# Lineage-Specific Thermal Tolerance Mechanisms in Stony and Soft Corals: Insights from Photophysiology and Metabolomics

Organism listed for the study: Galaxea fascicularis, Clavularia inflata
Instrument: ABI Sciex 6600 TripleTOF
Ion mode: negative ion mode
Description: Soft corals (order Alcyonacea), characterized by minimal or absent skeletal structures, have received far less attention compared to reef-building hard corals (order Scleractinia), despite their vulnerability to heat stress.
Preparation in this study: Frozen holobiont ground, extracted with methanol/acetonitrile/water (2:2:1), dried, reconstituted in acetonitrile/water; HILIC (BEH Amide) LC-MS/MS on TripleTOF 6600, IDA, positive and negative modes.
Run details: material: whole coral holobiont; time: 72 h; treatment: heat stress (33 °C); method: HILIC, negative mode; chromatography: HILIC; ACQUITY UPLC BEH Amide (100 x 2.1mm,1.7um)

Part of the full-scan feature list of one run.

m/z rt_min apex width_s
132.981 8.06 1.8e3 165
644.201 8.09 2.2e3 3
1193.373 8.11 1.5e3 3
198.953 8.17 1.5e3 166
398.821 8.25 1.1e4 3
420.796 8.25 2.0e3 3
480.810 8.25 1.8e3 3
191.019 8.29 2.0e3 61
632.192 8.31 5.7e3 2
827.259 8.32 2.4e3 4
283.262 8.40 3.3e3 1
478.786 8.40 1.9e3 3
989.311 8.44 1.4e3 3
278.870 8.50 1.4e3 33
165.018 8.51 1.4e3 125
338.891 8.52 3.4e3 47
358.836 8.54 1.6e3 30
178.961 8.73 1.4e3 80
176.970 9.10 1.8e3 90
234.920 9.21 1.8e3 52
236.991 9.28 4.9e3 109
267.145 9.28 3.3e3 85
145.098 9.29 1.6e3 43
96.970 9.40 2.0e3 87
78.960 9.40 6.5e3 88
174.954 9.40 3.1e3 97
218.005 9.40 1.7e3 128
517.085 9.52 2.1e3 69
439.109 9.59 2.7e3 78
195.905 9.67 4.4e3 152
337.902 9.70 1.5e4 21
339.901 9.70 7.2e3 11
173.957 9.70 3.1e3 53
136.936 9.71 9.3e3 24
313.929 9.71 3.9e3 8
155.946 9.71 3.3e3 10
232.923 9.72 1.8e4 11
196.993 9.72 3.5e3 12
294.890 9.72 2.1e3 8
292.890 9.73 1.1e4 11
166.983 9.73 4.7e3 68
310.899 9.73 3.6e3 9
156.944 9.73 2.8e3 67
274.880 9.73 2.7e3 14
233.923 9.73 2.6e3 9
234.920 9.73 2.4e3 14
254.882 9.73 1.6e3 8
256.960 9.75 1.5e3 10
257.925 9.76 2.0e3 2
560.870 9.77 3.8e3 25
286.911 9.77 3.1e3 10
562.869 9.77 1.7e3 13
208.933 9.78 3.1e3 14
78.965 9.78 2.3e3 4
293.890 9.78 2.1e3 8
196.903 9.79 2.4e3 126
176.894 9.80 2.5e3 118
474.840 9.82 2.3e3 8
396.863 9.83 4.8e3 6
257.924 9.86 2.6e3 6
380.859 9.86 1.6e3 15
396.862 9.90 4.0e3 11
335.900 9.90 3.6e3 20
272.882 9.92 1.1e4 41
336.896 9.93 1.7e4 23
318.886 9.93 2.1e3 24
360.933 9.94 1.4e3 24
257.927 9.95 3.1e3 3
358.878 9.98 4.2e3 18
338.891 9.98 3.0e3 3
462.851 9.99 1.5e3 4
562.865 10.00 1.8e3 19
379.906 10.00 1.8e3 11
376.853 10.00 1.7e3 17
540.827 10.00 1.4e3 11
338.896 10.00 2.1e3 8
260.919 10.04 1.5e3 11
260.916 10.05 1.5e3 8
439.873 10.05 1.5e3 16
312.907 10.05 1.8e3 12
159.890 10.07 1.5e3 23
483.876 10.09 1.5e3 3
440.869 10.09 3.7e3 21
544.838 10.10 1.5e3 6
300.970 10.10 2.3e3 3
134.865 10.12 2.0e3 24
357.935 10.13 1.7e3 9
421.872 10.15 1.4e3 7
357.933 10.16 2.1e3 3
132.867 10.19 1.9e3 24
258.920 10.21 1.8e4 52
560.867 10.21 2.7e3 12
338.925 10.25 3.2e3 6
421.866 10.25 1.5e3 4
257.922 10.26 4.2e3 4
318.888 10.27 2.8e3 10
330.918 10.27 2.5e3 3
379.906 10.27 2.1e3 9
232.921 10.27 2.0e3 8
404.940 10.27 1.4e3 3
339.925 10.32 1.5e4 69
380.903 10.32 4.2e3 35
465.877 10.32 1.9e3 6
525.845 10.32 1.6e3 9
257.924 10.33 5.0e3 46
280.902 10.33 2.6e3 30
312.906 10.33 2.0e3 11
484.874 10.33 1.9e3 11
439.869 10.33 1.6e3 6
428.869 10.33 1.5e3 5
562.865 10.33 1.5e3 3
340.924 10.34 3.7e3 16
300.967 10.34 3.5e3 10
232.923 10.34 3.3e3 20
260.918 10.34 2.3e3 28
362.893 10.35 2.0e3 17
317.889 10.35 1.4e3 4
357.935 10.37 3.4e3 35
259.920 10.37 3.2e3 36
276.930 10.37 2.2e3 20
421.870 10.38 2.0e3 6
338.928 10.41 4.0e3 43
428.871 10.44 1.9e3 23
302.926 10.45 1.6e3 11
317.893 10.45 1.5e3 18
560.871 10.46 2.5e3 24
330.917 10.47 1.7e3 17
343.896 10.47 3.7e3 41
341.924 10.47 2.1e3 12
420.856 10.47 1.4e3 4
318.887 10.49 2.0e3 12
251.147 10.49 1.5e3 43
239.061 10.49 1.6e3 35
60.993 10.53 1.4e4 52
465.878 10.53 2.0e3 19
198.953 10.54 2.4e3 29
249.725 10.59 2.3e3 9
318.890 10.67 2.1e3 12
209.948 10.67 1.9e3 28
188.938 10.68 2.5e3 35
227.127 10.69 1.4e3 32
311.166 10.98 1.4e3 17
134.894 11.13 1.9e3 53
325.182 11.18 1.9e3 27
316.889 11.22 4.9e3 38
249.758 11.23 1.5e3 21
304.813 11.25 1.6e3 3
197.019 11.27 1.6e3 7
311.167 11.27 1.4e3 7
340.923 11.28 1.4e3 6
325.181 11.31 1.6e3 2
239.061 11.31 1.8e3 12
232.924 11.35 1.8e3 15
281.247 11.42 2.2e3 8
239.063 11.45 1.7e3 1
325.182 11.46 1.6e3 10
311.166 11.49 1.7e3 26
96.960 11.55 5.8e3 1
316.918 11.56 1.6e3 7
234.157 11.59 1.5e3 17
316.889 11.68 3.2e3 10
239.061 11.73 2.0e3 20
401.895 11.87 2.4e3 16
239.061 11.89 2.2e3 8
311.166 11.95 1.9e3 5
